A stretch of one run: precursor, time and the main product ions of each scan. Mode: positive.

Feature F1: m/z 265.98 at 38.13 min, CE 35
strong (>30%): 249.01

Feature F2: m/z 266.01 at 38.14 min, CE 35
strong (>30%): 249.01

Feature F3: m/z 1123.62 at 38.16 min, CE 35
strong (>30%): 1066.66 1065.61
medium (5-30%): 1106.69 1105.70 1067.73 994.54
weak (<5%): 1107.75 1095.65 1037.66 995.61

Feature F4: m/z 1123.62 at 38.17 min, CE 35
strong (>30%): 1066.64 1065.65
medium (5-30%): 1107.82 1106.68 1105.62 1067.74 994.53
weak (<5%): 1096.75 1095.60 1038.67 1037.72 995.60 863.74

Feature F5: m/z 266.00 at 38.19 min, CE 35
strong (>30%): 249.01

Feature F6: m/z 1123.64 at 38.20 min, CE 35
strong (>30%): 1066.67 1065.63
medium (5-30%): 1106.69 1105.65 1067.74 994.56
weak (<5%): 1107.66 1096.69 1095.80 1038.67 1037.56 996.64 995.58 863.57

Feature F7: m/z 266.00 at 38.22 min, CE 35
strong (>30%): 249.05

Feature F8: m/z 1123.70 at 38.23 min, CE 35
strong (>30%): 1066.62 1065.59
medium (5-30%): 1107.74 1106.65 1105.66 1067.73 994.59
weak (<5%): 1096.65 1095.66 1038.60 1037.54 995.61 863.47

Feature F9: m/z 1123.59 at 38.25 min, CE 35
strong (>30%): 1066.63 1065.56
medium (5-30%): 1107.72 1106.61 1105.65 1067.72 994.56
weak (<5%): 1096.76 1095.64 1061.82 1038.79 1037.63 995.68 898.50 863.43

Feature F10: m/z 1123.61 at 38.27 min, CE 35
strong (>30%): 1066.60 1065.59
medium (5-30%): 1106.66 1105.66 1067.69 994.57
weak (<5%): 1107.74 1096.73 1095.55 1038.63 1037.69 995.52 864.57 863.41

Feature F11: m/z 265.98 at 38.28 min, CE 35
strong (>30%): 249.02
weak (<5%): 197.05

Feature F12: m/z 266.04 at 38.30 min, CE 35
strong (>30%): 248.99
medium (5-30%): 197.08
weak (<5%): 183.15

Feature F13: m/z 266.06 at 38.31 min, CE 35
strong (>30%): 249.02
medium (5-30%): 197.14
weak (<5%): 183.14

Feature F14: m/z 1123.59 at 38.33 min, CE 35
strong (>30%): 1066.65 1065.59
medium (5-30%): 1107.75 1106.69 1105.64 1067.61 994.54
weak (<5%): 1096.74 1095.66 1037.64 995.65 898.50 863.48

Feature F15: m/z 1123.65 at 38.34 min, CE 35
strong (>30%): 1066.60 1065.59
medium (5-30%): 1106.63 1105.63 1067.60 994.67
weak (<5%): 1107.69 1096.78 1095.65 1037.57 995.55 863.43

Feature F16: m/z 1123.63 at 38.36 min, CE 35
strong (>30%): 1066.59 1065.61
medium (5-30%): 1107.76 1106.67 1105.60 1067.68 994.56
weak (<5%): 1095.68 1038.61 1037.63 995.63 863.40

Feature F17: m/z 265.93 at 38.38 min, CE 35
strong (>30%): 249.14
medium (5-30%): 197.11
weak (<5%): 183.14

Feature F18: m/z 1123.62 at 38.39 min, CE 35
strong (>30%): 1066.65 1065.67
medium (5-30%): 1107.68 1106.68 1105.69 1067.63 995.54 994.57
weak (<5%): 1095.65 1038.62 1037.66 863.50

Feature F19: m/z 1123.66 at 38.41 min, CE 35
strong (>30%): 1066.62 1065.66
medium (5-30%): 1106.68 1105.67 1067.67 995.62 994.58
weak (<5%): 1107.71 1095.65 1037.62

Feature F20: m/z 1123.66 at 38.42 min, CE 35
strong (>30%): 1066.62 1065.60
medium (5-30%): 1106.70 1105.63 1067.74 994.60
weak (<5%): 1107.64 1095.59 1038.69 1037.58 995.62 863.40

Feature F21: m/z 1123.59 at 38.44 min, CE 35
strong (>30%): 1066.65 1065.63
medium (5-30%): 1106.70 1105.67 1067.74 994.63
weak (<5%): 1107.78 1095.68 1061.69 1038.64 1037.62 995.60 863.42

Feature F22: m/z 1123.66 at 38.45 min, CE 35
strong (>30%): 1066.68 1065.65
medium (5-30%): 1106.67 1105.63 1067.77 994.57
weak (<5%): 1107.80 1096.68 1095.69 1037.68 995.65 863.30

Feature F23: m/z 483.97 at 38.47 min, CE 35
strong (>30%): 338.90 320.78
medium (5-30%): 338.26 162.96
weak (<5%): 441.71 302.86 145.03

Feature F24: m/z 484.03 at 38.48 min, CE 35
strong (>30%): 338.76 320.79
medium (5-30%): 162.94
weak (<5%): 356.10 303.00

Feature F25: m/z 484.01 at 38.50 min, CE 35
strong (>30%): 338.76 320.75
medium (5-30%): 163.01
weak (<5%): 441.92 356.05 302.99 145.04

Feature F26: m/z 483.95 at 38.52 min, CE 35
strong (>30%): 338.83 320.81
medium (5-30%): 162.89
weak (<5%): 441.99 356.05 302.94 145.05

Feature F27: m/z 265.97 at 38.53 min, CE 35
strong (>30%): 249.11

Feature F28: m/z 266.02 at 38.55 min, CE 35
strong (>30%): 249.04

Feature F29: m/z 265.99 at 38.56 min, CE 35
strong (>30%): 249.01

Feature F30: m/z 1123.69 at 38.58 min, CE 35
strong (>30%): 1066.59 1065.57
medium (5-30%): 1107.68 1106.66 1105.69 1067.73 995.56 994.50
weak (<5%): 1095.60 1038.49 1037.58 898.61 864.53 863.39

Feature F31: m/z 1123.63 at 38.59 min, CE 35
strong (>30%): 1066.60 1065.60
medium (5-30%): 1106.70 1105.69 1067.62 994.52
weak (<5%): 1107.71 1096.63 1095.61 1061.99 1038.56 1037.67 995.64 898.44 863.48

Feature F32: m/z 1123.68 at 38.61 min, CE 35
strong (>30%): 1066.62 1065.66
medium (5-30%): 1106.70 1105.65 1067.70 994.54
weak (<5%): 1107.74 1095.63 1038.62 1037.64 995.60 898.81 863.52

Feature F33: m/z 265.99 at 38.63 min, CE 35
strong (>30%): 249.04

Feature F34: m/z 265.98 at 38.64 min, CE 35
strong (>30%): 249.00

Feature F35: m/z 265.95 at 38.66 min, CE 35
strong (>30%): 249.15

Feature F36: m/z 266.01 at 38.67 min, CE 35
strong (>30%): 249.10

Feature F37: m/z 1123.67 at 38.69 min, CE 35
strong (>30%): 1066.64 1065.65
medium (5-30%): 1107.64 1106.62 1105.63 1067.69 994.62
weak (<5%): 1096.63 1095.59 1038.65 1037.65 995.60 863.54

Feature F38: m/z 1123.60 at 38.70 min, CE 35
strong (>30%): 1066.61 1065.60
medium (5-30%): 1106.62 1105.65 1067.71 994.60
weak (<5%): 1107.73 1096.72 1095.58 1037.58 995.58 863.46

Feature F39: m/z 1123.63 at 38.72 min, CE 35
strong (>30%): 1066.65 1065.67
medium (5-30%): 1106.66 1105.68 1067.63 994.57
weak (<5%): 1107.65 1096.67 1095.57 1038.61 1037.66 995.54 863.52

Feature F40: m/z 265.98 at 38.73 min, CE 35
strong (>30%): 249.03

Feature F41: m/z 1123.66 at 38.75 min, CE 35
strong (>30%): 1066.64 1065.64
medium (5-30%): 1106.65 1105.69 1067.70 994.63
weak (<5%): 1107.67 1096.72 1095.69 1038.60 1037.68 995.63 863.42

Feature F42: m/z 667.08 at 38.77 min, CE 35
strong (>30%): 635.21 510.09
medium (5-30%): 636.26 631.16 617.24 511.10 495.95 478.08 452.22
weak (<5%): 650.23 649.16 618.26 607.20 599.18 591.16 575.10 479.19 453.28 337.17

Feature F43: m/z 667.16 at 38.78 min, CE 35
strong (>30%): 636.27 635.26 510.15
medium (5-30%): 631.16 617.19 511.15 496.00 478.11 452.26
weak (<5%): 650.24 649.14 618.25 607.21 599.27 591.14 575.27 497.07 479.12 453.42 401.27 337.27

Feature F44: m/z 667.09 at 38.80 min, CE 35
strong (>30%): 636.32 635.23 510.15
medium (5-30%): 631.17 617.14 511.22 495.99 478.10 452.21
weak (<5%): 649.21 632.18 618.25 607.14 591.26 575.02 479.09 453.12 337.25

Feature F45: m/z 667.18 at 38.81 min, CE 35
strong (>30%): 636.30 635.21 510.17
medium (5-30%): 631.24 617.16 511.16 496.00 478.16 452.20
weak (<5%): 649.13 632.22 618.16 607.20 591.28 575.24 497.10 479.22 453.36 401.23 337.22

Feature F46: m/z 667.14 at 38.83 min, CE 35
strong (>30%): 636.30 635.22 510.11
medium (5-30%): 631.10 617.16 511.13 495.97 478.07 452.20
weak (<5%): 649.13 618.27 607.12 599.29 591.24 479.16 453.30 337.15

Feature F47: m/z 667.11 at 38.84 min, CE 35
strong (>30%): 635.22 510.16
medium (5-30%): 636.20 631.23 617.09 511.18 495.99 478.11 452.25
weak (<5%): 650.25 649.05 618.27 607.14 599.18 591.20 575.20 479.21 453.24 401.09 337.19

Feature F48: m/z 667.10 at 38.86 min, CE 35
strong (>30%): 636.21 635.23 510.10
medium (5-30%): 631.18 617.16 511.11 496.05 478.09 452.24
weak (<5%): 649.25 632.29 618.15 607.21 599.21 591.22 575.30 497.16 479.11 453.23 401.20

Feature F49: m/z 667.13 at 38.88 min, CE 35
strong (>30%): 636.24 635.24 510.13
medium (5-30%): 631.13 617.14 599.22 511.18 496.02 478.11 452.22
weak (<5%): 649.11 632.13 618.20 607.15 591.13 575.27 497.10 479.08 453.21 337.29

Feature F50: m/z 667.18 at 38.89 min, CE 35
strong (>30%): 636.35 635.24 510.08
medium (5-30%): 631.16 617.23 511.14 496.00 478.05 452.25 337.18
weak (<5%): 649.12 632.25 618.36 607.27 600.12 599.21 591.09 497.06 479.15 453.26 401.21

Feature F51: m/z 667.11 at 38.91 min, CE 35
strong (>30%): 636.22 635.23 510.15
medium (5-30%): 631.17 617.21 511.12 496.04 478.17 452.21
weak (<5%): 649.19 632.20 618.29 607.26 599.25 591.19 575.35 479.12 453.29 401.23 337.21

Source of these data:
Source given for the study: Lotus japonicus
Instrument: LTQ-FT (Thermo Fisher Scientific)
This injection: ecotype: B-129; organism: Lotus japonicus; tissue: stem
Project: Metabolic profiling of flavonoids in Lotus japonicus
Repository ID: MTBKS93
